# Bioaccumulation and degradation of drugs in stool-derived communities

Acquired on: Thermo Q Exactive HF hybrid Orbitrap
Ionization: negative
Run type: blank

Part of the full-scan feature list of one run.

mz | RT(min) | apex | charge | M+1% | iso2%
137.0236 | 2.07 | 6.6e4 | - | - | -
357.1412 | 2.07 | 6.5e4 | - | - | -
249.0952 | 2.07 | 3.3e4 | - | - | -
108.0446 | 2.07 | 3.0e4 | - | - | -
235.9532 | 2.07 | 2.4e4 | - | - | -
403.8315 | 2.07 | 2.1e4 | - | - | -
317.0828 | 2.07 | 2.5e4 | - | - | -
419.0327 | 2.07 | 2.4e4 | - | - | -
146.9652 | 2.07 | 2.4e5 | - | - | -
197.9627 | 2.07 | 2.1e5 | - | - | -
223.9083 | 2.07 | 4.1e4 | - | - | -
101.9800 | 2.07 | 2.2e4 | - | - | -
376.8125 | 2.08 | 1.3e5 | - | - | -
199.8864 | 2.08 | 5.2e4 | - | - | -
128.0610 | 2.08 | 3.6e4 | - | - | -
61.9966 | 2.08 | 3.3e4 | - | - | -
413.0250 | 2.08 | 2.9e4 | - | - | -
345.0378 | 2.08 | 2.9e4 | - | - | -
259.9189 | 2.08 | 2.7e4 | - | - | -
134.9136 | 2.08 | 2.2e4 | - | - | -
274.8903 | 2.08 | 4.1e4 | - | - | -
286.9961 | 2.08 | 2.9e4 | - | - | -
222.9833 | 2.08 | 2.9e4 | - | - | -
347.0164 | 2.08 | 2.5e4 | - | - | -
126.9043 | 2.08 | 2.2e4 | - | - | -
192.9324 | 2.09 | 3.3e4 | - | - | -
379.0230 | 2.09 | 2.7e4 | - | - | -
445.0314 | 2.09 | 2.2e4 | - | - | -
221.0240 | 2.09 | 3.0e4 | - | - | -
116.9200 | 2.09 | 2.4e4 | - | - | -
225.0613 | 2.10 | 4.6e4 | - | - | -
103.9757 | 2.10 | 2.9e4 | - | - | -
264.8817 | 2.10 | 2.5e4 | - | - | -
165.0219 | 2.10 | 1.3e5 | - | - | -
240.8705 | 2.10 | 3.1e4 | - | - | -
367.0207 | 2.10 | 2.6e4 | - | - | -
326.9034 | 2.11 | 8.2e4 | - | - | -
159.0292 | 2.11 | 5.7e4 | - | - | -
217.0293 | 2.11 | 2.8e4 | - | - | -
190.8580 | 2.11 | 2.7e4 | - | - | -
143.0342 | 2.11 | 2.6e4 | - | - | -
285.0171 | 2.11 | 3.0e4 | - | - | -
404.8462 | 2.11 | 2.5e4 | - | - | -
126.0189 | 2.11 | 2.4e4 | - | - | -
400.7920 | 2.11 | 2.3e4 | - | - | -
252.9942 | 2.11 | 2.2e4 | - | - | -
338.8593 | 2.11 | 2.2e4 | - | - | -
164.8314 | 2.11 | 2.2e4 | - | - | -
317.0428 | 2.12 | 2.8e4 | - | - | -
251.0142 | 2.12 | 2.4e4 | - | - | -
142.9810 | 2.12 | 6.3e4 | - | - | -
417.0186 | 2.12 | 2.9e4 | - | - | -
155.8735 | 2.12 | 2.9e4 | - | - | -
221.0040 | 2.12 | 2.7e4 | - | - | -
451.0393 | 2.12 | 2.5e4 | - | - | -
345.0183 | 2.12 | 2.2e4 | - | - | -
119.0162 | 2.13 | 4.3e4 | - | - | -
241.9104 | 2.13 | 3.4e4 | - | - | -
118.9300 | 2.13 | 2.9e4 | - | - | -
141.9849 | 2.13 | 2.5e4 | - | - | -
157.0248 | 2.13 | 2.2e4 | - | - | -
227.1398 | 2.13 | 2.5e4 | - | - | -
367.0397 | 2.13 | 2.3e4 | - | - | -
154.0139 | 2.13 | 2.1e4 | - | - | -
112.9915 | 2.14 | 6.0e4 | - | - | -
250.8841 | 2.14 | 4.1e4 | - | - | -
162.8027 | 2.14 | 3.3e4 | - | - | -
274.9962 | 2.14 | 2.8e4 | - | - | -
343.0211 | 2.14 | 2.6e4 | - | - | -
279.0086 | 2.14 | 2.5e4 | - | - | -
233.9357 | 2.14 | 2.4e4 | - | - | -
113.0062 | 2.14 | 2.1e5 | - | - | -
210.9687 | 2.14 | 4.9e4 | - | - | -
247.0823 | 2.14 | 4.0e4 | - | - | -
413.0251 | 2.14 | 3.0e4 | - | - | -
235.0195 | 2.14 | 2.4e4 | - | - | -
173.1039 | 2.14 | 2.2e4 | - | - | -
403.0214 | 2.14 | 2.2e4 | - | - | -
112.9893 | 2.15 | 6.2e4 | - | - | -
191.9278 | 2.15 | 4.3e4 | - | - | -
232.9312 | 2.15 | 1.2e5 | - | - | -
398.7942 | 2.15 | 6.2e4 | - | - | -
108.0446 | 2.15 | 3.6e4 | - | - | -
288.9470 | 2.15 | 3.6e4 | - | - | -
383.0150 | 2.15 | 3.2e4 | - | - | -
119.0535 | 2.15 | 3.0e4 | - | - | -
215.8764 | 2.15 | 2.6e4 | - | - | -
190.0503 | 2.15 | 2.2e4 | - | - | -
286.9509 | 2.16 | 1.2e5 | - | - | -
180.9725 | 2.16 | 1.1e5 | - | - | -
165.0744 | 2.16 | 9.8e4 | - | - | -
262.8539 | 2.16 | 5.2e4 | - | - | -
147.0656 | 2.16 | 3.8e4 | - | - | -
118.9258 | 2.16 | 3.5e4 | - | - | -
424.7973 | 2.16 | 3.4e4 | - | - | -
145.0863 | 2.16 | 3.0e4 | - | - | -
111.0080 | 2.16 | 2.8e4 | - | - | -
178.8835 | 2.16 | 2.7e4 | - | - | -
186.0766 | 2.16 | 2.6e4 | - | - | -
173.0224 | 2.16 | 2.6e4 | - | - | -
233.1041 | 2.16 | 2.5e4 | - | - | -
269.0418 | 2.16 | 2.5e4 | - | - | -
374.8170 | 2.16 | 2.4e4 | - | - | -
122.0320 | 2.16 | 2.3e4 | - | - | -
177.0399 | 2.16 | 2.3e4 | - | - | -
172.9573 | 2.16 | 1.0e5 | - | - | -
137.9858 | 2.16 | 7.5e4 | - | - | -
272.8828 | 2.16 | 6.0e4 | - | - | -
232.8786 | 2.16 | 5.7e4 | - | - | -
186.8648 | 2.16 | 4.8e4 | - | - | -
251.0206 | 2.16 | 3.4e4 | - | - | -
351.0449 | 2.16 | 2.8e4 | - | - | -
134.9137 | 2.16 | 2.7e4 | - | - | -
275.8797 | 2.16 | 2.4e4 | - | - | -
317.0228 | 2.16 | 2.3e4 | - | - | -
257.9191 | 2.16 | 2.3e4 | - | - | -
86.0238 | 2.16 | 2.2e4 | - | - | -
210.9311 | 2.17 | 7.7e4 | - | - | -
77.0035 | 2.17 | 4.0e4 | - | - | -
164.0346 | 2.17 | 3.3e4 | - | - | -
190.9776 | 2.17 | 3.2e4 | - | - | -
287.0132 | 2.17 | 3.1e4 | - | - | -
232.9246 | 2.17 | 2.5e4 | - | - | -
180.8944 | 2.17 | 2.5e4 | - | - | -
149.9938 | 2.17 | 2.4e4 | - | - | -
214.0706 | 2.17 | 2.4e4 | - | - | -
208.9342 | 2.17 | 1.4e5 | - | - | -
218.9631 | 2.17 | 4.1e4 | - | - | -
164.9563 | 2.17 | 3.2e4 | - | - | -
273.8912 | 2.18 | 8.9e4 | - | - | -
342.8772 | 2.18 | 4.9e4 | - | - | -
316.8744 | 2.18 | 4.9e4 | - | - | -
248.9604 | 2.18 | 7.2e4 | - | - | -
112.9896 | 2.18 | 6.4e4 | - | - | -
139.9982 | 2.18 | 4.0e4 | - | - | -
98.9711 | 2.18 | 3.1e4 | - | - | -
170.8327 | 2.18 | 3.1e4 | - | - | -
109.0286 | 2.18 | 2.8e4 | - | - | -
235.9533 | 2.18 | 2.8e4 | - | - | -
286.9960 | 2.18 | 2.2e4 | - | - | -
113.0073 | 2.19 | 1.9e5 | - | - | -
102.9559 | 2.19 | 1.7e5 | - | - | -
330.8071 | 2.19 | 9.3e4 | - | - | -
92.9191 | 2.19 | 8.5e4 | - | - | -
104.9530 | 2.19 | 5.9e4 | - | - | -
375.8445 | 2.19 | 5.3e4 | - | - | -
136.0396 | 2.19 | 4.1e4 | - | - | -
377.8414 | 2.19 | 2.9e4 | - | - | -
332.8484 | 2.19 | 2.7e4 | - | - | -
112.9633 | 2.19 | 1.7e5 | - | - | -
230.8819 | 2.19 | 1.2e5 | - | - | -
325.8622 | 2.19 | 1.0e5 | - | - | -
171.8705 | 2.19 | 5.0e4 | - | - | -
327.8591 | 2.19 | 4.0e4 | - | - | -
130.8743 | 2.19 | 3.8e4 | - | - | -
388.7654 | 2.19 | 3.5e4 | - | - | -
168.8356 | 2.19 | 2.6e4 | - | - | -
191.8545 | 2.20 | 2.5e5 | - | - | -
366.7836 | 2.20 | 6.8e4 | - | - | -
177.9025 | 2.20 | 6.0e4 | - | - | -
368.7809 | 2.20 | 5.7e4 | - | - | -
174.9555 | 2.20 | 5.5e4 | - | - | -
183.8477 | 2.20 | 5.5e4 | - | - | -
179.9022 | 2.20 | 3.9e4 | - | - | -
124.8849 | 2.20 | 3.7e4 | - | - | -
299.8661 | 2.21 | 2.6e5 | - | - | -
213.8794 | 2.21 | 1.7e5 | - | - | -
319.8271 | 2.21 | 1.4e5 | - | - | -
299.9192 | 2.21 | 1.0e5 | - | - | -
132.0294 | 2.21 | 4.8e4 | - | - | -
110.8978 | 2.22 | 2.1e5 | - | - | -
119.9461 | 2.22 | 2.1e5 | - | - | -
265.8509 | 2.22 | 2.1e5 | - | - | -
124.0395 | 2.22 | 1.2e5 | - | - | -
170.9435 | 2.22 | 1.1e5 | - | - | -
220.8528 | 2.22 | 1.1e5 | - | - | -
282.9845 | 2.22 | 1.0e5 | - | - | -
210.8419 | 2.22 | 8.6e4 | - | - | -
64.4544 | 2.22 | 8.6e4 | - | - | -
217.8652 | 2.22 | 8.2e4 | - | - | -
301.8628 | 2.22 | 7.8e4 | - | - | -
154.8799 | 2.22 | 7.2e4 | - | - | -
132.9455 | 2.22 | 7.0e4 | - | - | -
308.7695 | 2.22 | 7.0e4 | - | - | -
227.0229 | 2.22 | 6.7e4 | - | - | -
306.7723 | 2.22 | 6.3e4 | - | - | -
285.0003 | 2.22 | 5.8e4 | - | - | -
121.9432 | 2.22 | 4.8e4 | - | - | -
164.9996 | 2.22 | 4.3e4 | - | - | -
159.8445 | 2.22 | 2.3e5 | - | - | -
153.8679 | 2.22 | 2.2e5 | - | - | -
179.8398 | 2.22 | 2.1e5 | - | - | -
221.9025 | 2.22 | 2.1e5 | - | - | -
116.0345 | 2.22 | 2.1e5 | - | - | -
225.0256 | 2.22 | 1.9e5 | - | - | -
174.8389 | 2.22 | 1.9e5 | - | - | -
130.9954 | 2.22 | 1.7e5 | - | - | -
164.8734 | 2.22 | 1.6e5 | - | - | -
215.8681 | 2.22 | 1.6e5 | - | - | -
72.9421 | 2.22 | 1.4e5 | - | - | -
